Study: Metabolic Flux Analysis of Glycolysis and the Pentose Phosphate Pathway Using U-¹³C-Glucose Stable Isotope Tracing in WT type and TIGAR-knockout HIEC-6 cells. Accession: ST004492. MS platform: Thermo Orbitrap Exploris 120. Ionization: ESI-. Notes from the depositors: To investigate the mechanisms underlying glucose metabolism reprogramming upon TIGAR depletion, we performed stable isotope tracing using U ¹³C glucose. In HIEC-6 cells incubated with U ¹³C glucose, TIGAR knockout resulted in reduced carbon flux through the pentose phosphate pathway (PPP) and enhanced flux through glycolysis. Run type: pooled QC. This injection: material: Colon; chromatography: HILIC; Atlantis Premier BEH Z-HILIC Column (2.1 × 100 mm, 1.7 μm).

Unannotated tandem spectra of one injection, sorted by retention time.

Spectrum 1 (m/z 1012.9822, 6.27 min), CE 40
[
78.9592	15%
158.9257	38%
201.0713	53%
202.0788	92%
203.0867	100%
408.0125	5%
505.9887	33%
]

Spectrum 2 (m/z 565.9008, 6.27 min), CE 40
[
78.9592	15%
134.0478	4%
201.0711	50%
202.0788	92%
202.9790	4%
203.0872	100%
298.8051	19%
316.8188	10%
429.9969	4%
481.7190	3%
547.8959	10%
565.9036	14%
]

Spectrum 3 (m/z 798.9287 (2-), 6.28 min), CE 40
[
72.8961	3%
76.7544	3%
78.9592	11%
85.3751	3%
96.5901	3%
98.6339	3%
106.2198	4%
158.9253	18%
201.0716	50%
202.0788	100%
202.9789	3%
203.0869	99%
219.0833	3%
281.7706	3%
505.9885	12%
919.8801	3%
]

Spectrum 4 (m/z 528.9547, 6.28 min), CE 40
[
74.0146	4%
78.9592	48%
96.9701	4%
134.0477	9%
135.0513	3%
158.9258	24%
201.0712	59%
202.0788	92%
203.0873	100%
260.8611	4%
261.8636	5%
278.8715	25%
279.8732	23%
316.9508	4%
347.0596	3%
427.0300	4%
430.9966	20%
510.9480	15%
528.9623	32%
]

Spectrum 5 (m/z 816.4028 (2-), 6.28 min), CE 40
[
78.9594	6%
158.9254	16%
201.0280	4%
201.0714	46%
202.0788	87%
203.0868	100%
408.0109	4%
505.9885	8%
]

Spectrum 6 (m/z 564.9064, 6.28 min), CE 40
[
78.9589	15%
201.0714	42%
202.0788	77%
203.0868	100%
236.8485	4%
298.8037	14%
316.8182	12%
429.9959	3%
430.8489	5%
547.8985	9%
]

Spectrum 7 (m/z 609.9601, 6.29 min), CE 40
[
78.9592	6%
198.9062	11%
201.0713	48%
202.0788	100%
202.9798	3%
203.0872	96%
278.8718	4%
300.8550	10%
315.9495	4%
374.8971	3%
432.2085	4%
549.9382	26%
]

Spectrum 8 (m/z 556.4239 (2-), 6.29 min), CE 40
[
78.9590	32%
96.9701	4%
134.0477	8%
201.0712	52%
202.0788	93%
203.0519	4%
203.0872	100%
346.0586	9%
]

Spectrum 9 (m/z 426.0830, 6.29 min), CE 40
[
78.9592	100%
128.0352	5%
134.0475	31%
143.0465	4%
158.9256	43%
201.0718	17%
202.0788	31%
203.0870	32%
272.9582	3%
273.0930	4%
304.0616	3%
305.0635	10%
328.0461	14%
408.0104	7%
]

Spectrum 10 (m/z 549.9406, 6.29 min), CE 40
[
78.9592	35%
134.0478	10%
198.9054	20%
201.0716	50%
202.0788	99%
203.0872	100%
211.0018	11%
278.8713	4%
300.8539	18%
315.9487	6%
374.8930	5%
414.8979	8%
429.9925	20%
531.9383	6%
549.9418	38%
]

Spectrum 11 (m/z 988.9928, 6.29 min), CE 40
[
78.9591	6%
158.9249	5%
201.0715	54%
202.0788	98%
203.0871	100%
233.8541	4%
295.8103	6%
313.8214	7%
544.8940	5%
562.9045	9%
607.1674	3%
625.9835	3%
]

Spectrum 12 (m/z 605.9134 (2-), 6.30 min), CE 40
[
76.2672	3%
78.9591	12%
118.9163	3%
176.9321	3%
196.8954	5%
201.0331	3%
201.0715	53%
202.0557	6%
202.0788	96%
203.0303	3%
203.0871	100%
219.0825	4%
322.8226	10%
346.0573	4%
401.8829	3%
567.9297	3%
569.9000	3%
]

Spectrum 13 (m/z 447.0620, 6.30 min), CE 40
[
85.0150	3%
128.0352	3%
150.0182	3%
167.0440	11%
181.0594	6%
193.0578	4%
201.0712	54%
201.0928	6%
202.0555	6%
202.0788	98%
203.0870	100%
207.0386	3%
221.0540	5%
236.0658	13%
250.0812	3%
294.0725	8%
326.0420	27%
328.0596	6%
447.0626	18%
]

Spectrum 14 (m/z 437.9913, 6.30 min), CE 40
[
99.9258	52%
100.9337	37%
109.9342	7%
111.9495	4%
116.9286	78%
149.9655	4%
163.8882	5%
164.8964	5%
193.9547	4%
195.9712	7%
201.0717	47%
202.0788	92%
203.0872	100%
210.9821	10%
211.9665	6%
236.9979	3%
264.0112	4%
276.0084	21%
294.0192	29%
]

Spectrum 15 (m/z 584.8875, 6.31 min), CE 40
[
78.9591	20%
134.0475	6%
201.0716	48%
202.0788	81%
203.0511	3%
203.0870	100%
217.8593	6%
233.8538	43%
251.8641	3%
288.9425	6%
294.8091	3%
295.8104	7%
313.8204	6%
332.8902	5%
335.8019	23%
350.8977	19%
368.9088	4%
449.8326	8%
452.8474	5%
482.9408	6%
566.8818	7%
584.8878	35%
]

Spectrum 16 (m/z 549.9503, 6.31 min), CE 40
[
78.9592	37%
82.9560	3%
96.9703	5%
117.9986	3%
134.0476	9%
180.9078	3%
194.0491	3%
198.9055	17%
201.0714	50%
202.0788	99%
203.0872	100%
211.0019	8%
300.8543	18%
312.9496	3%
315.9487	5%
346.0569	6%
374.8905	4%
429.9940	21%
531.9423	5%
549.9447	29%
]

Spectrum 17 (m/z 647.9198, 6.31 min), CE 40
[
78.9592	20%
134.0478	5%
198.9050	4%
201.0715	52%
202.0788	97%
203.0871	100%
278.8716	9%
380.8224	5%
426.0215	4%
429.9938	7%
549.9525	13%
629.9063	5%
647.9185	7%
]

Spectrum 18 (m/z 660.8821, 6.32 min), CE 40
[
78.9595	4%
201.0714	47%
202.0788	96%
203.0872	100%
217.8606	3%
219.0826	4%
233.8546	6%
295.8091	12%
313.8209	28%
350.8992	5%
409.8423	6%
544.8967	11%
562.9091	36%
580.9189	6%
]

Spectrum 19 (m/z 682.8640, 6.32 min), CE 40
[
78.9593	7%
201.0717	49%
202.0788	86%
202.9795	3%
203.0869	100%
233.8546	6%
295.8107	10%
313.8201	11%
335.8007	6%
350.8968	4%
415.7681	4%
584.8893	9%
664.8660	5%
682.8736	7%
]

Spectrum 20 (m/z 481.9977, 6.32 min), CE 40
[
78.9591	17%
134.0474	3%
158.9253	5%
186.9687	7%
187.9454	3%
197.9666	3%
201.0716	45%
202.0788	88%
203.0869	100%
215.8549	3%
216.8616	10%
218.9410	13%
231.9352	4%
232.8555	16%
233.9519	13%
234.8726	9%
250.8661	15%
259.9672	6%
265.9250	8%
314.9912	7%
316.9898	10%
346.8899	3%
349.9038	5%
360.9784	21%
362.9949	13%
367.9093	5%
]

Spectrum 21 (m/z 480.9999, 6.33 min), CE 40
[
115.9116	5%
122.8883	8%
163.9140	4%
184.9328	5%
201.0717	50%
202.0788	88%
203.0871	100%
216.9717	5%
219.0818	4%
232.9552	14%
264.9266	27%
328.0082	3%
359.9786	6%
361.9973	8%
]

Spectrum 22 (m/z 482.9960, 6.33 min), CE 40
[
78.9592	19%
124.8837	8%
134.0478	5%
201.0714	47%
202.0788	100%
203.0870	90%
217.8583	12%
233.8537	43%
233.8826	4%
234.9508	4%
235.8705	5%
244.8580	4%
251.8641	12%
266.9211	14%
275.8639	3%
288.9423	6%
332.8870	8%
347.8848	6%
350.8985	11%
363.9943	3%
368.9104	8%
]

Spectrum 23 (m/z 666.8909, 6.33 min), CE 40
[
78.9592	7%
201.0713	54%
202.0788	100%
203.0870	94%
375.7934	10%
606.8716	17%
]

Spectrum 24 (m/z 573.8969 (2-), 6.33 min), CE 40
[
56.9199	3%
78.9591	15%
134.0473	5%
201.0715	50%
202.0788	89%
203.0869	100%
346.0559	4%
719.5046	3%
]

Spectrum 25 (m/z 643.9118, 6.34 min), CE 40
[
201.0716	56%
202.0788	100%
203.0873	86%
219.0833	3%
584.8869	5%
]

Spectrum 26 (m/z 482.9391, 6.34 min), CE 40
[
78.9592	18%
134.0473	4%
201.0714	56%
202.0788	100%
203.0320	3%
203.0872	97%
217.8597	10%
233.8541	34%
234.9495	6%
251.8632	6%
266.9232	9%
288.9424	4%
332.8867	4%
347.8859	7%
350.8995	13%
368.9105	7%
482.9391	30%
]

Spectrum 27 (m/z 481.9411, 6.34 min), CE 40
[
78.9593	15%
158.9251	5%
186.9683	5%
201.0712	51%
202.0788	90%
203.0868	100%
216.8606	8%
218.9408	8%
219.0815	4%
232.8555	12%
233.9530	14%
234.8707	5%
241.9561	3%
250.8674	9%
259.9672	4%
265.9238	5%
314.9939	5%
316.9891	8%
349.9014	5%
360.9794	19%
362.9947	9%
481.9413	14%
]

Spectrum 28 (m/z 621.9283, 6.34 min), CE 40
[
78.9593	7%
201.0715	56%
202.0788	100%
203.0528	3%
203.0874	97%
]

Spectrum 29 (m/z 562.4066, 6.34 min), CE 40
[
78.9591	57%
134.0474	7%
158.9254	5%
201.0715	54%
202.0788	89%
202.9788	4%
203.0872	98%
216.8602	12%
217.8593	11%
232.8554	17%
233.8534	27%
250.8662	13%
251.8645	9%
294.8117	93%
295.8097	56%
312.8223	50%
313.8203	100%
330.8340	4%
331.8345	5%
331.8887	5%
332.8884	8%
349.9005	15%
350.8995	17%
368.9115	3%
408.8438	10%
409.8412	26%
426.8548	12%
427.8522	11%
463.9333	8%
543.8984	40%
544.8964	87%
]

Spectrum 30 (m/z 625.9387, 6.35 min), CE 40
[
78.9595	7%
158.9257	4%
201.0717	52%
202.0788	100%
203.0869	97%
278.8723	13%
527.9627	12%
]

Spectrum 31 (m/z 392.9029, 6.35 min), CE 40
[
78.9592	4%
99.9256	6%
116.9292	7%
201.0713	55%
202.0788	96%
203.0513	3%
203.0871	100%
219.0829	3%
260.8621	5%
278.8719	43%
392.9032	9%
]

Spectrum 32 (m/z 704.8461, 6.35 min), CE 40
[
78.9593	6%
201.0716	51%
202.0788	99%
203.0865	100%
335.8040	5%
584.8796	5%
686.8301	4%
]

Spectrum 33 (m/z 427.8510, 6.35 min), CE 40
[
51.9724	3%
78.9590	7%
201.0716	60%
202.0788	100%
202.9792	3%
203.0514	3%
203.0872	93%
233.8548	3%
295.8085	5%
313.8189	17%
427.8524	9%
]

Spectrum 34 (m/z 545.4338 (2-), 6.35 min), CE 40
[
78.9592	9%
134.0478	5%
201.0715	50%
202.0788	99%
202.1031	5%
202.9780	3%
203.0871	100%
]

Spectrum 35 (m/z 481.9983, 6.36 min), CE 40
[
78.9591	7%
201.0714	48%
202.0788	97%
202.1032	6%
203.0871	100%
233.8549	3%
234.8537	4%
261.3067	3%
]

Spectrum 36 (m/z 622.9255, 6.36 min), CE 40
[
78.9593	6%
201.0716	52%
202.0788	99%
203.0871	100%
]

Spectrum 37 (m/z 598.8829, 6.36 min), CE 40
[
201.0714	50%
202.0788	100%
203.0872	99%
251.8195	4%
313.8213	5%
350.8994	4%
355.6892	3%
544.8956	4%
562.9105	5%
575.6819	3%
]

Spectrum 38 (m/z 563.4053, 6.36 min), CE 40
[
78.9592	35%
134.0477	4%
201.0715	26%
202.0788	53%
203.0871	50%
217.8585	10%
233.8541	30%
251.8641	5%
294.8094	8%
295.8097	55%
296.8087	9%
312.8230	6%
313.8202	100%
314.8197	7%
331.8333	4%
332.8870	8%
350.8984	15%
351.8981	3%
409.8427	17%
427.8499	10%
428.8527	3%
544.8964	79%
545.8993	13%
]

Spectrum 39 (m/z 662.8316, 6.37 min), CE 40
[
201.0711	45%
202.0788	100%
203.0512	3%
203.0871	95%
397.7510	9%
564.9082	4%
]

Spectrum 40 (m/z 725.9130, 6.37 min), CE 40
[
78.9592	4%
201.0714	51%
202.0788	98%
203.0487	3%
203.0868	100%
507.0745	4%
]
